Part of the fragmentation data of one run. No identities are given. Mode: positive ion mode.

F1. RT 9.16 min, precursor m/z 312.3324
312.328; 999
135.115; 76
116.107; 97
102.094; 156
97.104; 47
91.054; 58
88.075; 129
83.087; 66
69.070; 56
57.071; 46

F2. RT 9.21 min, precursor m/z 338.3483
135.117; 533
121.101; 480
107.085; 551
97.101; 740
97.065; 537
95.086; 641
93.070; 582
83.086; 999
81.070; 527
69.070; 787

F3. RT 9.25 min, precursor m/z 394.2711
186.000; 180
184.889; 213
184.027; 251
174.007; 304
170.010; 197
149.024; 999
97.101; 340
83.086; 255
80.948; 191
69.070; 205

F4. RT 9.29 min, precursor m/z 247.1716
148.086; 165
125.092; 49
124.087; 999
107.060; 60
83.059; 130
66.033; 88

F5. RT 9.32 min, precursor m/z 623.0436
558.012; 310
541.009; 123
540.006; 999
477.991; 287
475.990; 188
455.990; 110
415.972; 175
413.973; 108
393.967; 110
351.963; 68

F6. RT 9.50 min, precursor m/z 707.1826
423.206; 462
371.107; 476
362.027; 482
357.071; 999
355.070; 611
197.078; 625
184.890; 476
161.015; 414

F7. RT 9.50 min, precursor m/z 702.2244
429.090; 601
372.098; 237
371.104; 357
357.074; 286
356.072; 272
355.069; 999
299.063; 572
281.052; 452
223.063; 465
111.044; 220

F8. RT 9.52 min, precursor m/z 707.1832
431.093; 536
361.033; 425
359.028; 337
357.066; 999
356.072; 696
355.069; 969
225.054; 307
170.054; 292
80.950; 577
73.048; 344

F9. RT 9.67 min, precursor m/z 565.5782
328.338; 76
327.339; 276
311.314; 191
310.310; 999
309.330; 102
299.309; 284
283.285; 251
282.280; 936
281.298; 211
184.885; 94

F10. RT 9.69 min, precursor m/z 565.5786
327.338; 299
311.318; 310
310.311; 999
309.325; 290
299.309; 145
283.283; 241
282.279; 866
281.295; 304
90.978; 80
80.948; 75

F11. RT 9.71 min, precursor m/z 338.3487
135.118; 507
121.102; 533
107.086; 637
100.076; 479
97.101; 646
95.086; 672
93.070; 517
83.086; 999
81.070; 512
69.070; 923

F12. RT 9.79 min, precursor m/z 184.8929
132.966; 84
126.968; 145
118.969; 115
117.980; 51
116.972; 999
102.953; 53
100.957; 51
57.934; 72

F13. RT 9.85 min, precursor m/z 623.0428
558.018; 317
541.018; 92
540.008; 999
477.995; 291
475.996; 208
455.989; 117
413.978; 141
393.974; 184
351.967; 80
331.954; 100

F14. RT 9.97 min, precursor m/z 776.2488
429.091; 310
373.102; 334
371.105; 999
359.030; 412
357.073; 259
356.072; 296
355.073; 812
299.062; 329
281.051; 318
224.067; 254

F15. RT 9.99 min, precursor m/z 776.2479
429.090; 290
371.102; 378
359.033; 241
357.064; 157
356.071; 288
355.071; 999
299.065; 388
297.086; 138
281.052; 141
223.064; 220

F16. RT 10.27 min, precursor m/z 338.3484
121.103; 579
107.086; 431
100.076; 417
97.100; 611
97.066; 370
95.085; 628
93.071; 526
83.086; 999
81.069; 373
69.070; 958

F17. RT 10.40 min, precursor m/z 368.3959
368.392; 999
270.280; 62
237.110; 72
121.103; 64
116.108; 61
109.103; 70
102.092; 118
88.075; 57
83.085; 83
71.085; 79

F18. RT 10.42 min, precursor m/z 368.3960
368.392; 999
279.161; 42
242.248; 49
214.217; 43
124.086; 53
121.062; 57
115.967; 57
102.093; 91
97.067; 45
88.076; 112

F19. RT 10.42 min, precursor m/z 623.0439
623.036; 999
558.010; 240
541.008; 140
540.007; 796
477.993; 348
475.997; 176
455.991; 119
415.973; 126
393.974; 164
290.928; 87

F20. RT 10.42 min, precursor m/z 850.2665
445.122; 247
429.090; 377
372.105; 244
371.104; 685
359.032; 188
357.070; 218
356.072; 345
355.073; 999
299.065; 301
223.065; 207

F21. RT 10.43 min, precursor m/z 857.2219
857.209; 609
855.207; 999
430.102; 27
373.104; 41
372.099; 45
358.068; 40
357.069; 83
356.072; 52
355.070; 61
190.903; 34

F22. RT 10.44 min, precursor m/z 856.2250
856.214; 999
430.086; 123
429.094; 124
373.103; 161
372.101; 120
371.099; 132
357.066; 319
356.072; 352
355.073; 249
299.069; 133

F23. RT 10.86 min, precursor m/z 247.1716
156.981; 39
148.087; 109
125.090; 149
124.088; 999
107.064; 35
83.061; 111
80.948; 37
66.033; 81

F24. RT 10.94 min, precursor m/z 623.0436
558.025; 237
541.009; 128
540.013; 999
477.997; 276
475.991; 225
456.997; 144
413.982; 151
337.253; 142
209.080; 137
181.080; 121

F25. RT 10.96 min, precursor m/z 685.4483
685.442; 999
683.371; 62
618.996; 45
447.031; 58
255.124; 56
235.190; 49
235.093; 50
210.092; 48
157.965; 44
115.960; 57

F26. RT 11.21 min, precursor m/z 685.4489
685.446; 999
683.652; 6
683.607; 6
327.153; 6
239.129; 5
226.955; 15
216.928; 7
158.967; 9
90.977; 12

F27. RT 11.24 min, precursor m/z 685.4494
685.445; 999

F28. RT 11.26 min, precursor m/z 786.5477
664.464; 218
663.461; 381
608.406; 110
607.401; 191
552.351; 80
551.347; 150
226.953; 103
125.092; 106
124.089; 999
122.098; 338

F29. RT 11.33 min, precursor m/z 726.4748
703.466; 11
688.456; 16
687.451; 108
686.450; 410
685.447; 999
608.405; 12
158.965; 12

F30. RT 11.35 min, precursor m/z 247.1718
148.089; 180
125.089; 45
124.089; 999
107.061; 77
83.063; 101

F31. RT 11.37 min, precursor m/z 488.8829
487.342; 411
226.957; 500
216.924; 434
158.967; 562
156.989; 179
148.985; 201
132.988; 177
123.044; 201
90.978; 999
80.949; 360

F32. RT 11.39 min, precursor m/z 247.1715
165.115; 71
148.088; 220
125.092; 77
124.088; 999
107.063; 143
84.064; 49
66.035; 45

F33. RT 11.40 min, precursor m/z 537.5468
475.345; 52
363.797; 56
299.310; 193
283.287; 252
282.285; 999
281.295; 119
249.113; 45
233.081; 46
226.956; 56
90.978; 60

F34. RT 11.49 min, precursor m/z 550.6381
550.635; 999
485.119; 60
365.203; 83
325.179; 61
323.152; 62
309.175; 63
226.955; 70
184.887; 58
158.969; 158
90.978; 91

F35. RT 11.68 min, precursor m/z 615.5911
615.588; 999
612.562; 58
531.402; 62
413.013; 64
379.163; 66
315.188; 87
216.926; 90
191.031; 57
137.062; 75
90.979; 150

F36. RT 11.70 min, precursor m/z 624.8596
623.309; 35
623.044; 246
622.040; 999
420.889; 31
253.106; 33
226.955; 108
218.920; 51
216.923; 51
159.969; 31
158.966; 68

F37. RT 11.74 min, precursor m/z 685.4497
685.452; 999
341.032; 32
311.153; 37
226.954; 64
205.057; 33
158.966; 65
132.988; 25
107.966; 27

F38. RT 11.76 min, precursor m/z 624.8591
623.311; 24
623.044; 127
622.041; 999
621.548; 28
540.024; 38
325.128; 25
226.956; 133
216.927; 27
137.058; 27
90.979; 26

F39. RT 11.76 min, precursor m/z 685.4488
685.450; 999
482.985; 37
299.059; 33
226.957; 57
216.926; 43
197.128; 27
158.970; 59
137.061; 31
123.043; 30
120.989; 31

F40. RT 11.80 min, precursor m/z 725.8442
725.838; 59
723.375; 70
706.155; 92
687.441; 124
686.456; 548
685.447; 999
593.305; 60
362.936; 58
226.956; 110
200.962; 65

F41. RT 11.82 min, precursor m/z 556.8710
555.275; 584
425.230; 686
421.193; 557
284.958; 856
251.122; 449
226.956; 843
216.929; 999
158.967; 530
132.989; 523
123.043; 788

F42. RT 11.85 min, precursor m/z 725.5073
723.439; 77
723.345; 78
687.462; 101
686.453; 352
685.452; 999
451.171; 74
420.913; 59
226.957; 244
216.928; 121
200.955; 58

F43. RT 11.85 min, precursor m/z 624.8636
623.043; 223
622.039; 999
621.369; 41
362.929; 38
323.159; 38
226.958; 134
216.929; 49
209.081; 35
192.042; 50
158.968; 46

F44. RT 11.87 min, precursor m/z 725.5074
725.502; 141
687.462; 139
686.453; 365
685.447; 999
354.904; 74
352.904; 94
284.963; 69
272.979; 67
226.957; 183
158.969; 135

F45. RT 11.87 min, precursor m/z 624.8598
623.312; 45
623.048; 221
622.039; 999
540.008; 28
393.260; 25
365.175; 25
352.902; 29
322.983; 26
226.957; 134
216.925; 81

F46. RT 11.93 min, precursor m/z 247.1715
165.117; 78
148.090; 235
135.103; 35
125.092; 77
124.090; 999
107.062; 91
83.062; 105
66.038; 39

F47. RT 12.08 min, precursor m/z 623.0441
623.042; 999
558.029; 236
540.017; 838
477.995; 296
455.990; 185
393.972; 168
226.955; 592
218.922; 157
216.926; 229
158.966; 213

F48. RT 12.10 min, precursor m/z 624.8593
623.047; 180
622.040; 999
558.023; 43
540.015; 168
476.009; 46
226.958; 202
218.925; 35
216.928; 139
158.968; 103
148.985; 45

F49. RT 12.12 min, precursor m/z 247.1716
189.116; 13
165.117; 43
149.089; 14
148.090; 161
125.090; 60
124.090; 999
107.062; 116
83.062; 92
66.035; 50

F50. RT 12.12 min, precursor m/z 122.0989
122.098; 558
120.084; 573
107.074; 333
106.067; 999
105.045; 129
104.051; 55
95.050; 72
94.066; 121
79.055; 368
77.039; 379

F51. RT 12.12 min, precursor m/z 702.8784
498.914; 24
430.921; 101
363.941; 31
362.933; 201
294.944; 60
228.961; 25
227.959; 28
226.956; 999
158.968; 166
90.979; 85

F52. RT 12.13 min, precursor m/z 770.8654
566.902; 27
498.910; 66
431.921; 23
430.922; 271
363.936; 26
362.934; 396
294.945; 39
227.960; 52
226.956; 999
158.966; 77

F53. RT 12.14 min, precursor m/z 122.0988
122.098; 533
120.083; 498
107.074; 385
106.067; 999
105.047; 110
94.067; 76
92.052; 131
79.056; 432
78.040; 87
77.040; 336

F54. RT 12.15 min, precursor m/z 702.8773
699.158; 13
498.907; 14
430.922; 107
362.933; 222
295.947; 15
294.943; 54
227.960; 39
226.956; 999
158.967; 146
90.979; 43

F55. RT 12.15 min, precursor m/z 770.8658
566.899; 41
498.910; 54
431.933; 33
430.920; 319
364.934; 35
362.934; 557
294.943; 83
227.958; 31
226.956; 999
158.967; 140

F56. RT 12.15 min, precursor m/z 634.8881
625.561; 82
620.705; 57
620.525; 67
613.354; 57
607.949; 66
362.935; 99
227.960; 77
226.955; 999
158.966; 269
90.978; 92

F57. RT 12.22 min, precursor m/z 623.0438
558.018; 314
541.003; 113
540.007; 999
477.991; 296
475.991; 171
415.976; 150
413.978; 94
393.972; 136
351.961; 91
331.953; 97

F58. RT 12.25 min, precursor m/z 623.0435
558.014; 198
541.007; 98
540.006; 999
477.990; 238
475.990; 165
455.993; 239
415.973; 94
413.975; 73
331.959; 78
232.928; 80

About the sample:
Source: Homo sapiens
MS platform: maXis
Preparation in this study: Fecal extracts analysed by C18 reversed-phase UHPLC coupled to a high-resolution Q-Exactive mass spectrometer.
Study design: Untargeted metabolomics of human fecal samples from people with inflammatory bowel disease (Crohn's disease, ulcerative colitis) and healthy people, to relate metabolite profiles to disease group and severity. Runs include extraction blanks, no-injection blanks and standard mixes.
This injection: material: feces; clinical group: ulcerative colitis
Dataset: IBD Severity Part 2 Human Samples
Accession: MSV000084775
